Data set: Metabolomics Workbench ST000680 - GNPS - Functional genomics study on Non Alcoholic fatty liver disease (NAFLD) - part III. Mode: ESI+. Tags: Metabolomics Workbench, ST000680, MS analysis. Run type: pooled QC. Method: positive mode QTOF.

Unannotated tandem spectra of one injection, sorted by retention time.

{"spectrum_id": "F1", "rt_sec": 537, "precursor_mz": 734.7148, "mz": [59.064, 184.073, 409.333, 435.347, 437.365, 463.377, 465.397, 491.409, 547.473, 573.487, 601.518, 629.547, 633.635, 734.713], "intensity": [6, 26, 14, 19, 22, 27, 6, 16, 29, 7, 15, 10, 9, 100]}

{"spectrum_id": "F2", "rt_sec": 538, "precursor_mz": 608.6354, "mz": [240.268, 258.282, 268.303, 286.313, 340.358, 368.383, 439.221, 496.281, 552.331, 573.491, 590.626, 591.490, 606.600, 608.633], "intensity": [7, 3, 12, 3, 6, 4, 1, 3, 2, 2, 26, 2, 1, 100]}

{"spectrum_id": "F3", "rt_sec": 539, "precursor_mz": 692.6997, "mz": [59.063, 301.140, 302.145, 341.301, 369.334, 413.269, 414.270, 577.516, 657.564, 657.588, 674.672, 674.707, 675.580, 692.702], "intensity": [7, 28, 18, 6, 8, 49, 66, 13, 5, 10, 13, 3, 4, 100]}

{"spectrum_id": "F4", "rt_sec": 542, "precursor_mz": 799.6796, "mz": [149.022, 391.291, 392.285, 523.476, 524.481, 537.485, 538.499, 543.438, 549.497, 551.509, 698.659, 781.654, 782.665, 799.690], "intensity": [6, 22, 12, 11, 23, 5, 8, 5, 5, 5, 7, 5, 6, 100]}

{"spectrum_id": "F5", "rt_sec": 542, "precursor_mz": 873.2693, "mz": [59.063, 184.074, 573.477, 575.488, 575.513, 602.469, 602.514, 786.573, 786.607, 837.705, 838.698, 855.727, 870.507, 873.268], "intensity": [4, 4, 1, 1, 1, 2, 1, 1, 6, 2, 2, 1, 2, 100]}

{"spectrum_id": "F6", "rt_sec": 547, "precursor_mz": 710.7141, "mz": [59.063, 411.347, 423.356, 437.354, 439.380, 465.395, 467.407, 467.432, 493.424, 521.454, 549.473, 675.622, 693.618, 710.712], "intensity": [4, 27, 7, 4, 51, 44, 15, 5, 100, 63, 6, 36, 4, 54]}

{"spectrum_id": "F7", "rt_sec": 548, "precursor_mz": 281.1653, "mz": [121.029, 122.031, 149.023, 150.026, 151.028, 205.086, 206.088, 207.091, 281.164], "intensity": [3, 4, 55, 84, 100, 4, 7, 16, 25]}

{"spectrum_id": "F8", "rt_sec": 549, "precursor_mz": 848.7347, "mz": [547.474, 549.460, 561.486, 563.491, 575.504, 576.507, 577.496, 589.513, 601.515, 813.691, 813.721, 830.742, 831.712, 848.743], "intensity": [3, 27, 5, 11, 18, 5, 14, 4, 4, 5, 3, 4, 6, 100]}

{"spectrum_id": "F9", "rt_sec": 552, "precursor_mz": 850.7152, "mz": [533.459, 549.490, 551.464, 559.474, 561.489, 563.502, 575.504, 577.519, 579.490, 589.520, 603.535, 605.522, 815.715, 833.706], "intensity": [16, 32, 38, 12, 13, 27, 88, 100, 35, 22, 48, 16, 65, 13]}

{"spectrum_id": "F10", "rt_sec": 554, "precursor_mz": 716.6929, "mz": [59.063, 575.498, 601.527, 699.600, 714.397, 716.691], "intensity": [13, 2, 1, 4, 1, 100]}

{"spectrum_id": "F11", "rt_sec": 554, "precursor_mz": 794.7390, "mz": [88.116, 132.136, 495.450, 523.469, 542.485, 549.486, 577.508, 577.555, 653.529, 653.566, 681.622, 734.566, 735.565, 759.675], "intensity": [32, 100, 18, 36, 22, 10, 36, 20, 16, 56, 14, 68, 15, 22]}

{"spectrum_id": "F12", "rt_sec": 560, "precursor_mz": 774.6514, "mz": [236.237, 264.268, 474.469, 502.497, 505.429, 520.509, 522.525, 756.723, 774.649], "intensity": [6, 10, 7, 7, 4, 3, 8, 100, 39]}
